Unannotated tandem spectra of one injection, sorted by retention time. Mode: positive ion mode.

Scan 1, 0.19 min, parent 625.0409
#m/z;intensité
393.9703;2
413.9755;1
415.9727;1
455.9862;2
475.9945;2
477.9881;4
540.0059;10
541.0077;1
558.0164;3
622.0287;100
623.0316;18

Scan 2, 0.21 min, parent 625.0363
#m/z;intensité
393.9705;2
413.9760;1
415.9721;1
455.9865;2
475.9939;2
477.9885;4
540.0057;10
541.0090;1
558.0156;3
622.0291;100
623.0319;18

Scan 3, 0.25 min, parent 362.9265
#m/z;intensité
185.0422;29
186.0456;1
203.0528;100
204.0565;4
221.0625;1
347.0955;1

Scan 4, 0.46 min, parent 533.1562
#m/z;intensité
85.0287;8
127.0379;18
144.1005;10
145.0498;17
155.0312;12
182.0355;16
190.1060;6
191.0390;74
192.0439;5
200.0440;100
201.0088;5
209.0487;29
219.0183;13
249.0292;14
261.0303;17
263.0617;8
272.0665;42
279.0387;32
280.0471;6
281.0714;99
282.0738;7
309.0459;6
321.0475;15
351.0605;9
362.0965;29
381.0732;9
399.0830;20
441.0915;13

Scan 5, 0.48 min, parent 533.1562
#m/z;intensité
85.0283;7
97.0279;5
127.0402;16
145.0502;15
155.0278;8
161.0300;5
170.0386;5
182.0318;14
189.0067;4
191.0380;55
200.0452;88
201.0087;8
209.0512;28
219.0170;8
249.0315;6
261.0274;14
263.0596;7
272.0655;33
273.0690;7
279.0402;24
281.0715;100
282.0710;10
291.0366;6
321.0479;14
351.0579;6
362.0986;21
399.0824;19
441.0937;13

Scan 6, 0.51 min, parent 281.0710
#m/z;intensité
98.9747;14
116.9863;4
119.0165;4
119.0332;5
120.0793;6
123.0789;3
128.0197;4
128.9851;4
132.9581;5
134.9954;3
136.0621;14
144.9635;3
146.9957;5
149.0278;4
150.0771;100
150.9668;4
151.0816;8
152.0554;4
158.9954;17
170.9932;7
174.9688;8
177.0072;19
186.9685;4
189.0072;9
191.0407;6
201.0058;3
207.0193;5
219.0180;6

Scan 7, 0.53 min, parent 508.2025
#m/z;intensité
103.0550;1
120.0804;95
121.0839;9
131.0473;3
149.0597;7
166.0861;100
167.0886;11
168.0902;1

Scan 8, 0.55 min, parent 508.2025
#m/z;intensité
103.0532;2
107.0510;1
120.0803;76
121.0837;7
131.0516;3
149.0588;7
150.0616;1
166.0865;100
167.0897;10
168.0885;1

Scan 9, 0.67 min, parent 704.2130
#m/z;intensité
85.0281;1
127.0388;6
145.0483;11
163.0596;12
164.0619;2
180.0877;2
185.0415;4
191.0415;2
198.0968;2
203.0517;9
209.0518;2
272.0696;4
281.0717;11
325.1124;2
362.0962;10
363.0996;2
365.1054;100
366.1129;10
602.0298;2
644.0107;2

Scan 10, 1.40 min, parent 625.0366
#m/z;intensité
331.9534;1
393.9706;2
413.9767;1
415.9715;1
455.9875;2
475.9934;2
477.9887;4
540.0060;10
541.0095;1
558.0167;4
622.0294;100
623.0321;18

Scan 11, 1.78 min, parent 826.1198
#m/z;intensité
146.0612;2
147.0627;1
188.0701;28
189.0731;2
203.0521;9
204.0554;2
205.0974;18
206.0998;2
622.0294;100
623.0316;15
624.0334;3
644.0089;9

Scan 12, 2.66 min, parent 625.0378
#m/z;intensité
331.9529;1
393.9703;2
413.9761;1
415.9718;1
455.9869;2
475.9922;2
477.9893;4
540.0049;10
541.0094;1
558.0159;4
622.0286;100
623.0319;18

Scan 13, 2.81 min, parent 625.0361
#m/z;intensité
393.9700;2
413.9767;1
415.9717;1
455.9875;2
475.9930;2
477.9887;4
540.0060;10
541.0084;1
558.0173;3
622.0291;100
623.0317;18

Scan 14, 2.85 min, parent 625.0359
#m/z;intensité
393.9708;2
413.9767;1
415.9727;1
455.9875;2
475.9934;2
477.9896;4
540.0063;10
541.0090;1
558.0167;4
622.0294;100
623.0318;18

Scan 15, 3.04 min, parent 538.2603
#m/z;intensité
177.0584;7
276.9980;4
352.1966;7
379.1002;10
422.2081;6
493.2329;4
508.2482;9
520.2503;10
538.2626;100

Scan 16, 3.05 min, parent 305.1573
#m/z;intensité
105.0328;5
137.0571;6
186.1029;4
195.0906;21
285.1223;10
286.1251;4
303.1417;12
305.1579;100

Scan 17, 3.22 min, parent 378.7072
#m/z;intensité
70.0660;2
110.0716;6
120.0833;3
129.1010;3
172.0880;13
173.0914;2
200.0822;6
216.0759;9
219.0172;2
234.1212;3
243.0215;2
243.0874;100
244.0898;10
263.1386;3
359.1309;6
377.1466;34

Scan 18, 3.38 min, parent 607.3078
#m/z;intensité
119.0794;3
130.0853;3
136.0474;3
136.0755;100
137.0780;12
175.1069;5
184.1085;4
185.0919;23
197.1279;9
203.1040;11
220.1301;4
230.0822;6
237.1249;5
247.1094;7
265.1147;6
330.1387;4
348.1548;5
360.1984;6
388.1876;8
461.2368;3
471.2274;16
472.2330;5
489.2326;15
490.2313;5
544.2650;4
554.2607;5
572.2761;14
573.2816;5

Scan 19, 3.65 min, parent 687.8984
#m/z;intensité
70.0656;5
101.0710;4
115.0863;7
133.0620;4
198.1240;13
226.1193;54
227.1210;6
239.1506;6
243.1082;7
244.0931;9
256.1757;5
261.1193;13
338.2186;4
339.2036;7
341.1461;26
355.2462;8
356.2299;4
358.1725;100
359.1750;18
388.7431;6
467.2626;10
468.2188;5
486.2342;5
523.3724;15
524.3740;4
551.3668;45
552.3718;14
687.8964;6

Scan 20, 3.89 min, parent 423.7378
#m/z;intensité
89.0591;100
99.0443;61
100.0526;21
111.0437;62
133.0857;74
144.0769;20
177.1101;18
183.0818;30
205.0875;25
207.0552;30
233.0688;25
251.0844;27
261.1332;33
277.0916;18
305.1557;40
321.1180;22
331.1746;26
347.1674;43
349.1858;37
365.1032;20
375.1994;53
379.1795;22
391.1933;48
393.2063;69
401.1954;56
401.6959;28
405.1494;18
419.2272;44

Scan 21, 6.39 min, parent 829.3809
#m/z;intensité
184.0755;1
193.0855;2
203.0678;1
216.0767;24
217.0815;6
337.2756;7
338.2808;2
407.1895;1
408.1898;1
409.2379;1
409.3488;1
411.1800;100
411.2725;11
412.1164;1
412.1837;24
412.2743;2
413.1867;6
441.1897;83
442.1935;21
443.1967;5
473.2068;1
520.3429;1

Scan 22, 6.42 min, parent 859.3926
#m/z;intensité
104.1058;8
146.9817;14
184.0748;31
240.1012;3
337.2759;11
441.1914;13
442.1886;6
483.2506;41
484.2555;14
485.2534;3
520.3123;27
520.8129;9
521.3439;4
539.7938;3
542.3250;100
543.3240;35
544.3323;14
545.3357;3

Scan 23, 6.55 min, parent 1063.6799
#m/z;intensité
86.0969;1
104.1074;31
105.1110;2
184.0745;32
185.0773;2
258.1122;1
483.2520;12
484.2553;3
502.3332;4
503.3352;1
520.3437;100
521.3468;28
522.3495;5
526.3330;3
527.3360;1
534.3601;2
542.3256;35
543.3287;10
544.3437;93
545.3469;29
546.3495;6
558.3610;1
568.3431;1
623.4425;2
1061.6636;6
1063.6804;28

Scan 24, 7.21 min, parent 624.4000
#m/z;intensité
97.0285;1
393.9734;2
413.9810;1
415.9761;2
455.9919;2
475.9965;2
477.9935;4
540.0103;10
541.0129;1
558.0213;4
622.0344;100

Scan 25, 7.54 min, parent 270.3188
#m/z;intensité
71.0858;9
85.1020;14
270.3193;100

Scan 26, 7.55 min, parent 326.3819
#m/z;intensité
184.2073;2
186.2237;18
187.2270;2
326.3822;100

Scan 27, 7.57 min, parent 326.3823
#m/z;intensité
184.2082;2
185.2108;1
186.2237;24
187.2277;2
326.3823;100

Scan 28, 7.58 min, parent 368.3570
#m/z;intensité
83.0856;2
95.0876;2
109.1000;2
121.1031;1
149.1368;1
309.2827;100
310.2530;2
310.2862;19
311.2882;3
368.3587;12

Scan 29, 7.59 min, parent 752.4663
#m/z;intensité
87.0451;1
89.0597;6
113.0610;1
133.0874;10
177.1140;2
184.0754;5
239.2389;3
283.1830;1
283.2675;39
284.2713;7
305.1602;2
349.1847;2
365.1079;1
375.2057;2
393.2159;2
437.2372;3
481.2686;4
482.2722;1
525.2942;2
569.3301;2
577.5281;1
686.4244;2
730.4505;2
749.4528;7
749.9554;6
750.4568;3
750.9567;2
752.4639;100

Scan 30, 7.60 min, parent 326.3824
#m/z;intensité
184.2079;2
186.2238;23
187.2272;3
326.3827;100

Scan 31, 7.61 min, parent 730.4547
#m/z;intensité
87.0443;1
89.0607;6
133.0865;9
144.0786;1
155.0716;2
177.1143;3
283.2677;52
284.2708;9
287.1544;2
305.1639;2
311.1924;2
329.2021;2
349.1879;2
367.2187;2
375.2588;1
393.2155;3
403.1980;1
437.2369;4
481.2668;4
482.2692;1
525.2896;4
526.2935;2
569.3215;1
727.4374;6
727.9431;4
728.4378;4
728.9352;1
730.4514;100

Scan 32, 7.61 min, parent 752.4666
#m/z;intensité
89.0606;6
133.0871;12
155.0706;2
177.1142;4
184.0730;2
243.1246;2
261.1320;2
283.1812;2
283.2669;55
284.2699;10
285.2702;2
305.1602;3
349.1855;4
365.1074;4
393.2085;4
419.2313;1
437.2384;4
438.2460;1
481.2653;5
525.2949;4
569.3138;2
577.5283;2
686.9186;2
749.4557;9
749.9576;5
750.4557;4
750.9620;3
752.4635;100

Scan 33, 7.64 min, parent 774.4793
#m/z;intensité
89.0608;6
111.0447;1
133.0871;11
134.0902;1
155.0720;2
177.1140;5
221.1404;1
243.1255;1
261.1367;2
283.2674;51
284.2699;11
285.2719;2
287.1514;1
305.1608;3
331.1783;1
349.1869;3
375.2033;1
393.2155;4
437.2403;5
481.2673;5
525.2940;3
526.3021;1
569.3220;2
771.4662;9
771.9707;6
772.4747;3
772.9770;1
774.4781;100

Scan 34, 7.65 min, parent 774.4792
#m/z;intensité
87.0453;2
89.0609;8
111.0461;1
133.0872;13
177.1143;5
217.1088;1
243.1250;2
261.1347;2
283.2671;61
284.2702;12
285.2725;2
287.1538;2
305.1601;2
331.1780;1
349.1880;2
375.2069;1
393.2145;2
437.2423;4
481.2690;5
482.2728;1
525.2935;5
526.2995;2
569.3229;2
771.4657;7
771.9723;7
772.4713;4
772.9711;2
774.4772;100

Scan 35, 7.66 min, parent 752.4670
#m/z;intensité
87.0453;1
89.0610;5
133.0865;11
177.1134;5
239.2419;2
243.1249;2
261.1330;2
283.2669;57
284.2701;14
285.2737;1
287.1500;1
305.1586;2
349.1890;2
375.2087;1
393.2118;3
411.3128;1
437.2421;4
481.2690;6
482.2721;1
525.2933;4
569.3201;2
686.4220;1
730.4475;1
749.4559;7
749.9549;7
750.4542;4
750.9626;1
752.4636;100

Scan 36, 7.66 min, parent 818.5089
#m/z;intensité
87.0448;2
89.0608;8
133.0871;13
177.1146;7
184.0753;2
239.2398;2
243.1251;2
283.2668;69
284.2702;14
285.2747;2
287.1518;2
305.1610;3
331.1796;2
349.1882;4
393.2130;4
427.3105;2
437.2407;4
481.2672;6
482.2735;2
525.2943;5
569.3207;4
752.4692;2
796.4998;2
815.4944;7
816.0006;7
816.4972;4
816.9999;2
818.5049;100

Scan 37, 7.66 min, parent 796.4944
#m/z;intensité
87.0452;2
89.0604;8
133.0870;13
137.0608;2
177.1136;6
239.2398;2
261.1335;2
283.2667;71
284.2704;15
285.2737;2
287.1505;2
305.1598;3
331.1777;2
349.1892;2
393.2155;3
419.2352;2
437.2409;4
455.3426;2
481.2679;6
499.3654;2
525.2935;5
526.2996;2
569.3204;3
793.4838;7
793.9866;8
794.4866;3
794.9836;2
796.4910;100

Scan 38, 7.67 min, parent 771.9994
#m/z;intensité
87.0452;2
89.0604;10
133.0866;19
134.0913;2
155.0719;2
175.0996;2
177.1141;11
239.2389;2
243.1242;2
261.1331;3
283.1774;2
283.2668;100
284.2704;22
285.2751;3
287.1519;2
305.1594;3
331.1805;3
349.1871;2
375.2076;3
393.2122;3
437.2399;5
463.2596;2
481.2682;6
499.3658;2
525.2960;5
526.2992;1
569.3176;3
613.3467;2

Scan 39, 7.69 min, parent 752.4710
#m/z;intensité
87.0455;2
89.0605;8
133.0867;14
155.0706;2
177.1143;5
217.1078;2
239.2408;2
243.1260;2
261.1342;2
283.2669;84
284.2705;17
285.2718;2
287.1522;2
305.1617;2
331.1803;2
349.1865;2
393.2145;3
437.2413;5
455.3399;2
463.2603;1
481.2661;4
525.2993;4
569.3242;2
749.4556;9
749.9584;8
750.4561;4
750.9601;2
752.4641;100

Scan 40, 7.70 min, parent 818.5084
#m/z;intensité
89.0610;7
133.0873;15
155.0719;2
175.0989;1
177.1142;6
239.2402;2
243.1259;1
261.1335;2
283.1806;2
283.2669;83
284.2702;18
285.2715;2
287.1525;2
305.1613;3
331.1797;2
349.1894;3
393.2151;3
437.2420;3
481.2674;5
499.3667;2
525.2936;5
569.3195;4
752.9665;2
815.4941;8
815.9993;7
816.5030;5
817.0027;2
818.5050;100

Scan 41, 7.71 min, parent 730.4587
#m/z;intensité
87.0440;2
89.0603;8
111.0450;1
133.0880;13
137.0609;2
155.0725;2
177.1144;6
239.1544;1
239.2412;2
243.1252;1
261.1353;2
283.2673;86
284.2708;17
285.2747;2
287.1523;2
305.1629;3
331.1766;2
349.1876;2
393.2163;2
437.2419;4
455.3395;2
481.2701;4
525.2933;2
727.4432;12
727.9453;11
728.4442;6
728.9488;1
730.4512;100

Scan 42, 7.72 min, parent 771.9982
#m/z;intensité
87.0449;3
89.0605;10
95.0869;2
131.0714;2
133.0877;16
137.0607;2
155.0721;2
177.1135;5
199.0982;2
221.1411;2
239.1512;1
239.2404;3
243.1255;2
261.1354;2
283.2671;100
284.2708;19
285.2746;2
287.1521;2
305.1620;3
331.1785;2
349.1862;2
375.2054;1
393.2150;3
437.2393;3
481.2683;4
499.3683;2
525.2960;3
569.3213;2

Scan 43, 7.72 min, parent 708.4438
#m/z;intensité
87.0440;2
89.0604;8
95.0866;2
133.0875;14
137.0606;2
155.0723;3
177.1139;5
239.2401;2
243.1247;2
261.1352;2
283.2674;94
284.2715;20
285.2739;2
287.1530;3
305.1602;2
331.1795;2
349.1856;2
375.2054;1
393.2145;3
437.2436;4
455.3395;2
481.2706;3
525.2967;2
705.4272;12
705.9301;11
706.4335;6
706.9288;2
708.4376;100

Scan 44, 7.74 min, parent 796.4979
#m/z;intensité
87.0448;2
89.0609;7
133.0874;15
155.0723;2
177.1144;7
239.2407;2
261.1345;2
283.2670;98
284.2709;20
285.2732;2
287.1526;2
305.1626;3
331.1798;2
337.2084;2
349.1875;2
375.2071;2
393.2155;3
437.2416;4
481.2698;5
525.2947;4
543.3933;2
569.3193;2
774.4790;2
793.4833;10
793.9859;11
794.4876;6
794.9896;2
796.4918;100

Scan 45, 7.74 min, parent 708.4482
#m/z;intensité
87.0447;1
89.0604;7
95.0869;1
133.0879;13
155.0740;2
177.1142;5
199.0993;1
217.1091;1
239.2405;2
243.1265;2
261.1337;2
283.2670;87
284.2704;19
285.2744;2
287.1516;3
305.1615;2
331.1802;2
349.1866;2
375.2083;2
393.2140;2
437.2395;4
481.2704;4
525.2940;2
705.4284;12
705.9312;10
706.4319;5
706.9370;2
708.4379;100

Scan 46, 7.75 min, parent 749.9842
#m/z;intensité
87.0454;2
89.0606;8
111.0444;1
133.0878;17
137.0621;2
175.1006;1
177.1145;7
199.0981;1
239.1518;2
239.2396;3
243.1267;2
261.1337;2
283.1801;2
283.2675;100
284.2707;21
285.2747;2
287.1536;2
305.1623;2
331.1785;2
349.1897;2
375.2073;2
393.2152;2
399.2800;2
419.2331;2
437.2404;3
481.2679;4
499.3665;2
525.2937;2

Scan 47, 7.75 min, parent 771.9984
#m/z;intensité
87.0446;1
89.0606;9
111.0458;1
131.0718;1
133.0875;16
137.0608;1
155.0721;2
177.1142;5
239.2406;2
243.1270;2
255.2365;4
261.1341;2
283.1803;1
283.2672;100
284.2704;21
285.2739;3
287.1525;2
305.1625;3
331.1802;2
349.1870;2
375.2067;2
393.2156;3
419.2319;2
437.2433;4
481.2681;3
525.2941;3
543.3903;2
569.3237;1

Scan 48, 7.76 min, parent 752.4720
#m/z;intensité
87.0448;2
89.0609;7
133.0876;11
155.0733;2
177.1151;5
217.1078;2
231.1469;2
239.2403;3
261.1337;2
283.2675;92
284.2714;19
285.2753;3
287.1526;2
305.1618;2
331.1818;2
349.1880;2
393.2160;2
399.2830;19
399.7852;11
400.2874;3
437.2426;4
481.2677;4
525.2945;2
749.4564;11
749.9606;9
750.4620;4
750.9607;2
752.4661;100

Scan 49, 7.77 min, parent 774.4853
#m/z;intensité
87.0448;1
89.0609;6
111.0450;1
133.0878;12
155.0724;2
177.1149;5
239.2416;2
243.1253;2
261.1347;2
283.1808;1
283.2674;100
284.2709;23
285.2729;3
287.1519;2
305.1624;2
331.1792;2
349.1878;2
393.2144;3
424.3008;3
424.8004;1
437.2423;3
481.2693;4
525.2938;2
771.4711;10
771.9759;11
772.4747;5
772.9779;3
774.4791;98

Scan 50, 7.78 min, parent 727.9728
#m/z;intensité
87.0450;2
89.0608;7
109.1028;1
111.0458;1
133.0876;12
155.0727;1
177.1153;5
239.2409;3
243.1318;2
255.2372;2
261.1352;2
283.1824;1
283.2673;100
284.2707;20
285.2725;2
287.1532;3
305.1613;3
331.1797;3
349.1891;2
374.2636;7
374.7650;3
375.2048;2
377.2700;2
393.2170;2
437.2425;4
481.2696;3
525.2960;2
543.3965;1

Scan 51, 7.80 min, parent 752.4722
#m/z;intensité
87.0450;2
89.0607;6
95.0870;1
133.0875;11
155.0735;1
177.1147;4
239.2411;2
243.1258;1
261.1348;2
283.1988;2
283.2677;100
284.2717;22
285.2740;2
287.1532;2
305.1619;3
331.1797;2
349.1882;2
375.2069;2
393.2155;2
437.2409;3
481.2686;3
525.2947;2
587.4272;1
749.4582;11
749.9592;9
750.4610;5
750.9628;2
752.4662;100

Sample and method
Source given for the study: food metagenome
Acquired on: maXis
Preparation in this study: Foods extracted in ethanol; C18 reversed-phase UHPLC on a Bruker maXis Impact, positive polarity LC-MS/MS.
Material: food
Dose: 10x dilution
Method: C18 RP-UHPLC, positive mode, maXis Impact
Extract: ethanol
Study: FOOD Project - Plate 1
Repository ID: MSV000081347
